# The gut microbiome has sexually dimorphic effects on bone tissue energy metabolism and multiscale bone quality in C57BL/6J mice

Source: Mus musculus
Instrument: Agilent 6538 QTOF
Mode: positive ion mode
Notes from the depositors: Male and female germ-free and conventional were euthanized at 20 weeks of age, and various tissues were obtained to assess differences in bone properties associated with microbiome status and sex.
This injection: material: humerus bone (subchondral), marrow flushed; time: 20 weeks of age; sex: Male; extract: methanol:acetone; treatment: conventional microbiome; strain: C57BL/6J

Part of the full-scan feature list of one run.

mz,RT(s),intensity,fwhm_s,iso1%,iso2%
387.277,294,3.0e4,8,-,-
203.135,294,2.4e4,7,-,-
182.075,294,2.1e4,10,-,-
118.082,294,1.7e4,8,-,-
147.041,294,1.6e4,12,-,-
378.200,294,1.3e4,8,-,-
131.046,294,1.2e4,12,-,-
744.545,294,1.1e4,8,-,-
241.147,294,9.9e3,10,-,-
105.043,294,9.1e3,10,-,-
354.244,296,3.4e4,7,-,-
148.038,296,2.2e4,4,-,-
133.028,296,1.2e4,8,-,-
100.109,297,1.3e5,29,7,-
172.130,297,3.9e4,7,-,-
398.270,297,2.0e4,10,-,-
148.055,297,1.6e4,12,-,-
230.155,297,9.1e3,15,-,-
365.293,298,7.8e4,7,22,-
192.155,298,2.1e4,31,-,-
174.143,298,2.1e4,10,-,-
169.983,298,1.7e4,22,-,-
229.149,300,6.5e4,18,-,-
102.053,300,4.2e4,12,-,-
192.020,300,2.6e4,10,-,-
130.048,300,2.4e4,10,-,-
485.351,300,1.9e4,10,-,-
442.295,300,1.2e4,7,-,-
598.212,300,1.1e4,10,-,-
128.140,300,1.1e4,14,-,-
383.031,300,9.3e3,10,-,-
214.003,301,3.6e4,12,-,-
229.976,301,1.9e4,12,-,-
137.106,301,1.3e4,52,-,-
123.088,303,1.9e5,208,-,-
152.115,303,1.3e4,50,-,-
122.068,304,3.2e4,11,-,-
473.140,304,3.0e4,26,22,-
357.209,304,2.9e4,10,-,-
164.024,304,2.6e4,10,-,-
179.997,304,1.5e4,11,-,-
570.214,304,8.8e3,8,-,-
124.082,305,1.3e6,105,8,-
138.097,305,9.8e4,102,-,-
139.104,305,9.7e3,19,-,-
833.464,307,4.3e4,8,40,12
436.209,307,2.0e4,10,44,-
428.227,308,7.0e4,8,43,-
849.434,308,1.8e4,8,48,21
150.012,308,1.8e4,11,-,-
451.160,312,2.9e4,34,-,-
116.069,313,7.8e4,12,7,-
836.529,313,2.2e4,19,58,-
160.031,315,2.1e4,12,-,-
812.533,316,9.6e3,22,56,-
135.923,320,1.6e4,46,-,-
450.237,322,7.2e4,8,46,-
877.485,322,2.7e4,10,43,12
133.928,322,2.4e4,46,-,-
158.114,322,2.3e4,15,10,-
458.220,322,1.7e4,10,35,-
893.463,323,1.1e4,8,48,-
191.038,324,4.1e4,20,8,-
120.907,324,9.9e3,45,-,-
207.010,326,1.1e4,19,-,-
130.048,327,3.0e4,19,-,-
144.099,328,5.2e4,16,-,-
257.141,328,2.0e4,14,-,-
466.326,332,1.1e4,10,25,-
464.308,332,9.7e3,11,41,-
156.039,334,2.5e4,16,-,-
118.082,335,5.4e5,16,6,-
140.066,335,5.1e4,15,6,-
438.289,335,3.5e4,10,27,-
472.247,337,7.3e4,8,44,-
480.239,337,1.8e4,8,20,-
921.511,337,1.7e4,8,47,-
385.267,337,1.1e4,12,-,-
526.282,338,1.9e5,10,32,13
570.247,338,1.1e4,11,35,-
502.284,339,4.8e4,12,29,30
548.264,339,3.3e4,10,-,-
524.265,339,1.0e4,11,30,-
549.274,339,9.4e3,11,39,-
480.300,342,3.2e4,11,26,-
478.282,342,3.0e4,11,24,-
482.314,343,5.5e4,11,27,6
476.269,345,9.1e3,10,-,-
454.283,346,3.8e4,11,24,-
494.264,350,6.4e4,10,47,-
502.253,350,1.4e4,8,58,-
491.786,350,1.1e4,7,40,-
627.526,352,2.0e4,14,47,20
909.534,352,1.5e4,12,55,-
878.557,353,4.2e4,8,61,-
854.557,356,2.7e4,10,59,-
790.566,357,2.3e4,10,58,-
495.123,357,1.2e4,23,-,-
834.589,358,2.5e5,7,48,20
832.571,358,1.3e5,7,44,-
856.574,358,3.5e4,8,51,30
852.538,358,2.5e4,8,52,-
830.555,360,2.1e5,7,49,-
820.573,360,1.4e4,8,-,-
818.591,360,1.1e4,8,-,-
806.556,361,1.2e6,7,50,22
828.542,361,1.4e5,8,51,-
810.591,361,9.9e4,8,47,18
451.160,361,9.8e4,18,-,-
804.542,361,8.3e4,10,51,-
473.140,361,5.7e4,19,-,-
794.591,361,3.2e4,8,53,-
452.158,361,2.2e4,18,-,-
886.502,361,1.5e4,8,49,62
844.517,361,1.5e4,8,-,-
496.215,361,1.1e4,10,-,-
430.742,361,9.0e3,7,-,-
782.559,362,3.3e5,8,47,-
478.320,362,3.4e4,16,27,-
792.582,362,2.7e4,8,58,-
524.257,362,1.6e4,8,-,-
137.106,362,9.5e3,168,-,-
516.277,364,8.1e4,7,49,-
768.583,364,4.5e4,8,47,51
778.526,364,1.9e4,10,-,-
784.574,365,1.2e5,8,45,-
786.592,365,1.1e5,7,47,29
513.799,365,1.1e4,5,-,-
780.546,367,6.0e4,11,50,-
772.609,367,1.4e4,7,-,-
758.560,368,3.7e5,7,43,-
760.572,368,2.5e5,7,43,-
756.540,368,3.9e4,8,49,-
754.523,368,1.4e4,10,-,-
732.542,369,7.0e4,8,41,-
744.582,369,5.4e4,7,-,-
746.596,369,3.8e4,8,-,-
730.529,369,1.8e4,8,-,-
734.557,371,7.7e4,8,41,12
706.524,372,2.4e4,7,47,-
720.580,372,1.4e4,7,-,-
570.272,375,1.1e4,22,32,-
174.143,375,1.1e4,26,-,-
546.279,377,1.1e4,10,-,-
535.811,377,9.7e3,7,58,-
538.285,379,4.3e4,11,21,-
538.794,379,2.3e4,10,39,-
526.306,380,1.0e4,23,-,-
560.300,391,6.0e4,8,58,-
557.825,391,8.5e3,8,60,-
111.940,392,8.7e3,124,-,-
210.013,394,9.1e3,22,-,-
813.673,395,1.2e4,8,42,27
811.661,397,8.5e3,8,60,-
126.961,399,1.1e4,124,-,-
100.953,401,4.2e4,142,-,-
242.126,401,1.1e4,8,17,-
286.117,401,1.0e4,10,-,-
703.569,402,3.2e4,7,38,-
308.096,402,2.2e4,11,-,-
183.052,402,1.1e4,14,-,-
582.311,403,4.4e4,8,58,-
579.838,403,1.0e4,7,-,-
278.074,406,2.2e4,20,15,-
133.924,406,2.0e4,82,-,-
276.094,406,9.3e3,10,-,-
131.927,411,3.3e4,101,-,-
124.963,411,2.1e4,131,-,-
480.338,413,1.5e4,5,-,-
362.109,414,9.4e3,10,-,-
568.330,416,8.8e5,7,32,-
590.311,416,2.3e5,7,34,11
570.346,416,9.5e4,8,22,12
604.326,416,3.1e4,8,54,-
184.070,416,2.5e4,14,-,-
303.643,416,2.4e4,10,-,-
606.286,416,2.1e4,4,-,-
240.095,416,2.0e4,12,-,-
311.628,416,1.9e4,7,44,-
302.620,416,1.4e4,7,-,-
622.249,416,1.3e4,7,-,-
658.228,416,1.1e4,7,-,-
524.361,417,2.6e5,7,29,5
544.330,417,1.8e5,7,30,-
546.344,417,8.5e4,7,28,-
566.317,417,4.4e4,11,32,-
522.348,418,1.6e5,7,29,-
281.658,418,1.1e4,7,-,-
280.649,420,9.2e3,7,-,-
520.331,421,2.4e5,7,20,-
104.104,421,1.2e5,15,6,-
542.311,421,6.5e4,7,28,-
279.642,421,1.3e4,7,-,-
510.352,421,1.0e4,7,-,-
237.987,421,8.8e3,12,-,-
496.331,422,9.4e5,7,24,4
518.318,422,2.4e5,7,27,-
267.642,422,6.1e4,7,29,-
312.021,422,5.1e4,14,-,-
534.291,422,2.1e4,5,-,-
